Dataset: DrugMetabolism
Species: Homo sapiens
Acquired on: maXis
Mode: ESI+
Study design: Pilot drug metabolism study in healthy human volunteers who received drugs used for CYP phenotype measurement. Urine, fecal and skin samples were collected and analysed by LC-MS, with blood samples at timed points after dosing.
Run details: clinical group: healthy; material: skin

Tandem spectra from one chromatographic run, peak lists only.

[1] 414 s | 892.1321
LARGE (> 33 %): 99.077 117.085 157.100 175.132 186.122 215.143 233.176 235.160 244.167 273.188 302.211 331.229 360.246 389.266 505.340 563.376 621.417 677.449 679.469 795.548 888.596
MEDIUM (8–33 %): 101.090 115.073 157.121 185.112 206.136 272.183 289.205 291.216 331.734 447.296 564.394 622.424 737.517 853.579 888.099

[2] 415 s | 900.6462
LARGE (> 33 %): 87.041 90.058 99.076 117.087 157.117 194.776 215.142 233.168 244.162 253.216 271.071 283.270 295.058 331.209 349.190 418.833 496.361 505.345 563.381 621.413 738.507 764.309 792.109 793.524 795.542 796.546 853.585 896.338 897.747 897.882
MEDIUM (8–33 %): 81.025 282.196 441.327 874.974

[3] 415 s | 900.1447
LARGE (> 33 %): 99.075 166.128 175.131 235.153 351.236 389.257 621.423 892.137 896.606 896.667 897.965 900.147
MEDIUM (8–33 %): 115.073 160.141 186.123 200.123 206.144 267.246 283.265 322.225 349.256 429.095 438.307 439.317 447.292 506.345 576.867 737.526 751.114 777.526 836.101 853.540 853.582

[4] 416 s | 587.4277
LARGE (> 33 %): 108.082 117.087 166.125 175.132 233.178 558.022
MEDIUM (8–33 %): 87.042 99.079 111.112 115.072 118.090 123.078 133.096 133.975 135.106 136.962 137.103 157.120 176.136 194.107 195.147 232.799 253.194 254.014 289.862 291.218 300.053 313.277 349.267 411.361 455.995 459.798 471.258 475.991 547.473 558.083

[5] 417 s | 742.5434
LARGE (> 33 %): 108.080 117.088 137.102 166.125 175.132 233.174
MEDIUM (8–33 %): 99.077 101.089 115.070 157.121 159.132 195.146 204.154 291.218 349.253 541.398 599.435 740.519 741.031
SMALL (≤ 8 %): 83.080 176.134 234.180 271.183 309.228 309.279 367.269 425.305 426.273 427.308 433.300 434.304 483.349 500.009 657.474 739.553 740.997

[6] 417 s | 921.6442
LARGE (> 33 %): 117.087 133.080 159.135 199.131 244.163 255.233 283.264 292.170 447.320 505.348 679.453 921.646
MEDIUM (8–33 %): 87.050 89.056 95.074 158.122 175.133 187.125 227.034 233.175 240.799 241.042 273.196 291.219 319.745 363.142 371.105 445.327 563.398 621.408 621.938 622.445 715.455 801.776 808.022 891.678

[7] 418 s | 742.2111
LARGE (> 33 %): 117.087 175.132 233.174
MEDIUM (8–33 %): 87.040 99.076 101.092 108.083 115.071 137.103 157.121 159.137 166.125 195.145 262.197 291.219 349.259 407.298 425.312 740.513
SMALL (≤ 8 %): 118.090 173.116 176.135 204.151 273.207 291.721 310.231 367.268 434.305 465.345 483.352 541.388 599.444 639.472 657.481 661.495 715.520

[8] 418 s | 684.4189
LARGE (> 33 %): 366.138 367.142 513.255 569.321 625.375 681.566 682.570
MEDIUM (8–33 %): 108.080 117.087 137.105 175.132 251.036 262.194 291.216 292.218 309.276 337.109 338.100 457.194 563.631 570.324 626.388 627.396 682.494
SMALL (≤ 8 %): 87.041 135.106 180.106 197.133 233.169 282.263 316.278 425.301 571.337 606.351 627.558 628.382

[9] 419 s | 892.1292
LARGE (> 33 %): 99.074 101.092 117.087 157.103 175.131 186.123 215.144 233.174 244.167 273.183 302.204 302.710 331.226 389.263 447.301 505.343 563.388 621.414 679.467 737.496 795.533 853.582
MEDIUM (8–33 %): 87.039 115.065 157.118 235.159 291.220 311.217 332.226 360.753 476.339 534.378 534.881 564.381 738.500 796.542

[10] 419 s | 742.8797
LARGE (> 33 %): 108.082 117.088 175.130 233.175
MEDIUM (8–33 %): 79.061 87.042 99.077 101.089 115.072 137.103 157.121 166.125 174.121 187.994 195.148 204.152 231.156 234.173 291.211 365.131 476.331 485.351 561.402 661.487 676.932 739.576 740.483 740.520 741.023
SMALL (≤ 8 %): 167.130 218.181 253.187 367.267 523.387 562.898 662.507

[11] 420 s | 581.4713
LARGE (> 33 %): 581.473
MEDIUM (8–33 %): 277.214 281.247 578.659 579.508 579.661
SMALL (≤ 8 %): 119.084 124.085 149.068 151.105 156.977 163.072 187.148 227.199 255.235 276.167 278.990 282.287 295.043 297.245 297.295 299.265 316.941 323.167 337.105 338.131 339.299 411.357 425.174 462.278 497.301 498.039 503.470 505.288 521.558 525.375

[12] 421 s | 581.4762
LARGE (> 33 %): 581.478
MEDIUM (8–33 %): 578.657
SMALL (≤ 8 %): 108.083 133.101 155.104 193.004 215.103 225.111 249.043 283.245 289.948 309.950 355.069 371.248 395.366 409.105 411.359 416.159 421.657 457.680 482.388 483.102 521.137 525.866 530.456 532.533 539.008 541.842 558.019 566.815 578.373 579.452 579.488 579.524 579.641 579.678

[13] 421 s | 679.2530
LARGE (> 33 %): 337.106 365.135
MEDIUM (8–33 %): 366.137
SMALL (≤ 8 %): 338.113 367.141

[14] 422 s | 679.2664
LARGE (> 33 %): 337.105 365.136
MEDIUM (8–33 %): 338.106 366.141

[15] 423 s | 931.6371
LARGE (> 33 %): 931.642
MEDIUM (8–33 %): 117.081 187.803 213.007 235.156 265.023 267.158 273.202 341.213 518.824 679.451 795.558 887.115 902.605 927.672 929.142 929.669
SMALL (≤ 8 %): 173.118 175.128 221.077 256.238 339.759 373.044 395.212 409.258 446.810 467.305 529.429 551.519 563.370 604.025 607.119 631.275 720.007 862.453 908.319

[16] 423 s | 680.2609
LARGE (> 33 %): 337.105 365.138
MEDIUM (8–33 %): 366.139
SMALL (≤ 8 %): 338.104 367.142

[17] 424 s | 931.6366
LARGE (> 33 %): 931.642
MEDIUM (8–33 %): 929.161 929.673
SMALL (≤ 8 %): 75.018 102.063 117.086 135.099 168.051 179.094 220.998 223.097 283.262 291.197 302.706 313.307 321.144 356.968 383.261 447.327 509.449 606.473 621.421 622.420 636.183 680.179 770.800 804.959 820.234 821.637 834.100 902.117 905.078 922.154 928.164 928.981 930.078

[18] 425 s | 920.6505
LARGE (> 33 %): 273.188 302.209 916.621 917.119 917.613
MEDIUM (8–33 %): 87.038 101.096 113.063 117.088 133.081 159.137 175.129 186.124 206.138 215.143 233.166 234.181 235.163 244.165 251.188 309.254 322.732 331.225 360.255 397.273 418.292 503.294 505.328 563.388 564.371 619.418 677.451 679.447 737.498 917.676 918.664

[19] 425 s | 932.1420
LARGE (> 33 %): 932.148
MEDIUM (8–33 %): 911.626 929.162 929.674 930.634
SMALL (≤ 8 %): 99.039 159.104 185.119 191.019 206.138 215.168 224.161 281.243 302.204 318.792 320.677 341.341 386.277 390.271 421.239 441.154 448.076 448.312 500.001 505.355 509.288 562.169 580.203 605.840 619.443 645.370 649.427 677.411 926.363 928.155 928.672

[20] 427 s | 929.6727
LARGE (> 33 %): 99.077 115.075 175.130 178.999 186.119 206.135 211.134 215.134 288.066 292.224 293.198 295.072 302.203 309.263 313.322 322.218 372.099 397.261 429.272 431.121 447.056 476.323 477.357 513.182 677.494 680.498 693.005 698.967 719.524 726.222 737.487 738.512 796.692 853.577 927.641 929.666

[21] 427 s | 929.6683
LARGE (> 33 %): 206.155 215.145 236.154 309.280 310.277 362.795 389.772 438.289 522.450 561.349 621.415 677.441 679.456 737.512 795.537 921.139 927.158 929.669
MEDIUM (8–33 %): 115.068 186.122 235.146 264.177 340.998 366.255 377.223 441.317 484.344 567.190 622.409 634.079 648.683 754.383 755.943 878.692 922.721 923.625

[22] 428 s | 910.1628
LARGE (> 33 %): 117.086 137.105 175.130 233.173 425.311
MEDIUM (8–33 %): 87.042 99.076 101.093 115.072 157.097 157.119 159.136 166.125 204.156 215.162 231.157 242.126 262.196 287.197 291.216 291.247 291.720 309.227 320.237 349.255 349.769 358.260 367.269 483.351 599.429 667.422 715.522 907.597
SMALL (≤ 8 %): 251.197 445.321 619.457

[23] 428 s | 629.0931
LARGE (> 33 %): 629.092
MEDIUM (8–33 %): 79.044 109.087 154.055 155.087 157.097 158.983 171.998 191.019 195.105 202.024 213.119 213.787 215.148 232.112 233.186 251.035 267.185 283.263 289.204 337.105 357.202 389.254 416.758 467.318 481.235 483.214 525.329 616.082 621.414 625.032 625.506 626.657 627.288

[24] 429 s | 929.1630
LARGE (> 33 %): 929.163
MEDIUM (8–33 %): 137.104 166.131 177.118 185.115 186.121 195.157 215.146 273.188 274.210 281.260 302.231 309.172 309.274 325.272 385.193 389.245 418.284 474.356 505.339 505.846 552.301 563.381 564.188 601.445 630.408 679.444 795.545 796.527 836.577 911.618 912.598 924.456 926.770 927.602

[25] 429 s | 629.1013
LARGE (> 33 %): 629.099
MEDIUM (8–33 %): 81.030 105.022 137.105 157.106 193.770 194.109 204.148 215.143 232.111 247.043 247.832 262.132 273.209 290.160 307.068 311.872 329.178 358.198 384.344 386.250 389.242 470.511 549.485 563.377 597.311 610.360 626.295 627.564
SMALL (≤ 8 %): 123.075 320.162 358.687 386.705 390.262 473.781 605.367

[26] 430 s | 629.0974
LARGE (> 33 %): 629.096
MEDIUM (8–33 %): 213.117 233.180 358.206
SMALL (≤ 8 %): 87.040 108.079 145.006 155.074 183.076 186.121 193.772 204.090 206.137 213.787 215.142 233.109 251.189 252.143 262.128 268.186 291.928 307.116 337.031 350.752 355.250 377.223 384.340 387.723 413.185 447.299 563.385 597.297 597.443 615.309 626.050 627.110

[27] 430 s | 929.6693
LARGE (> 33 %): 157.099 175.132 235.158 273.189 389.247 505.347 563.381 679.458 680.490 738.507 795.535 853.593 854.573 929.677
MEDIUM (8–33 %): 99.072 133.090 137.106 244.169 255.229 281.254 371.105 377.211 398.274 415.188 447.299 505.849 660.078 737.512 771.638 797.567 867.244 911.573 920.654 925.708 926.745 927.689

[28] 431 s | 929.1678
LARGE (> 33 %): 157.121 235.159 273.190 281.253 293.205 447.303 447.808 563.396 564.374 621.436 679.464 737.494 795.545 854.597 921.149 929.168
MEDIUM (8–33 %): 115.068 117.045 166.126 269.033 281.284 291.159 470.796 505.328 595.004 599.395 600.418 620.403 677.439 680.460 827.583 836.088 855.587 911.635 925.631

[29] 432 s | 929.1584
LARGE (> 33 %): 117.090 186.124 215.140 243.223 244.164 281.247 341.097 360.253 361.252 394.255 447.284 457.831 483.320 505.354 563.384 620.409 621.421 622.426 679.462 701.940 770.168 833.351 898.584 925.690
MEDIUM (8–33 %): 217.186 255.962 302.203 349.260 372.244 380.289 389.273 407.331 435.342 592.905 610.439 926.698

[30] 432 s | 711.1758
LARGE (> 33 %): 365.133 366.138 707.586
MEDIUM (8–33 %): 108.081 117.085 166.124 215.148 233.172 251.046 312.218 427.797 447.293 563.370 709.490 709.583
SMALL (≤ 8 %): 99.078 144.074 201.160 253.194 267.045 283.182 285.837 307.218 311.249 317.885 324.088 356.937 367.197 369.160 389.256 445.278 503.343 516.992 655.332 708.505 708.584

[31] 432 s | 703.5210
LARGE (> 33 %): 365.136 366.140
MEDIUM (8–33 %): 99.079 101.091 108.084 117.088 137.103 166.125 175.130 231.154
SMALL (≤ 8 %): 151.005 157.120 173.111 191.179 195.148 210.989 213.090 221.967 224.164 261.003 293.014 299.042 309.272 368.226 386.172 409.211 438.299 459.368 463.316 510.090 574.963 643.403 645.369 646.382 678.021 682.596

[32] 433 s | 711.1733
LARGE (> 33 %): 175.131 365.138 366.140
MEDIUM (8–33 %): 100.074 115.073 117.088 137.104 157.097 158.084 186.119 195.149 195.807 215.816 233.183 291.217 302.205 313.290 340.733 367.143 447.285 456.347 550.488 563.380 568.382 621.422 644.024 658.650 679.489 707.495 707.587 707.942 708.495 709.509 709.554 709.618
SMALL (≤ 8 %): 139.028

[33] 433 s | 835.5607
LARGE (> 33 %): 89.051 155.034 200.036 215.149 244.172 251.271 255.221 283.261 339.313 355.067 365.132 444.255 549.489 575.524 579.354 583.410 650.959 698.478 707.072 768.915 787.053 792.864 805.478 813.595 816.796 831.529 831.609 833.088 833.595
MEDIUM (8–33 %): 149.059 281.242 337.106 358.099 458.298 682.303 786.349

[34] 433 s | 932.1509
LARGE (> 33 %): 932.142
MEDIUM (8–33 %): 929.662
SMALL (≤ 8 %): 111.078 115.066 117.084 175.117 175.138 186.124 206.144 273.182 281.246 282.269 401.126 401.318 407.017 420.252 430.281 447.296 478.343 523.719 563.374 564.422 607.344 621.411 621.439 622.419 679.460 737.492 795.538 796.550 853.601 928.514 929.042 929.161 929.585 930.172

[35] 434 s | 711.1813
LARGE (> 33 %): 365.135 366.140
MEDIUM (8–33 %): 108.085 117.088 137.961 138.107 145.101 159.139 166.122 175.132 177.110 195.145 195.801 224.165 229.040 233.165 235.180 244.170 253.841 267.237 287.153 311.878 322.231 359.264 367.131 399.160 419.301 432.237 586.473 622.415 679.553 707.509 707.581 708.585 709.497 709.563

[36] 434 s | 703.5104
LARGE (> 33 %): 117.087 365.135
MEDIUM (8–33 %): 95.083 101.090 115.075 175.137 233.177 282.097 287.026 309.280 366.133
SMALL (≤ 8 %): 115.061 137.102 157.138 166.126 207.042 218.076 224.079 283.065 283.265 289.064 309.235 311.260 337.093 338.107 349.259 373.069 408.284 421.227 426.325 445.172 463.047 483.354 483.429 569.068 666.620

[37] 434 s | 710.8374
LARGE (> 33 %): 365.137 366.141
MEDIUM (8–33 %): 117.084 137.103 157.119 166.126 186.122 215.144 273.185 551.528
SMALL (≤ 8 %): 97.090 117.102 175.130 195.143 208.075 215.815 243.100 247.052 254.176 279.192 291.221 291.741 302.210 313.201 365.066 389.250 398.260 425.286 443.267 503.305 514.363 563.373 679.457 707.483 707.581 708.596

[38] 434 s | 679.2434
LARGE (> 33 %): 337.106 365.137
MEDIUM (8–33 %): 338.107 366.139
SMALL (≤ 8 %): 367.142

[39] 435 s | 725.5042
LARGE (> 33 %): 663.465 725.498
MEDIUM (8–33 %): 91.045 117.085 157.116 159.130 165.166 175.129 232.116 233.148 233.184 262.130 309.858 328.684 329.182 365.138 367.010 380.165 387.732 409.267 413.160 422.274 495.262 503.290 535.467 549.480 551.334 596.312 607.401 608.398 612.427 658.980 664.456 679.471 685.457 686.439

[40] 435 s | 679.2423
LARGE (> 33 %): 337.105 365.135
MEDIUM (8–33 %): 338.107 366.142
SMALL (≤ 8 %): 367.142
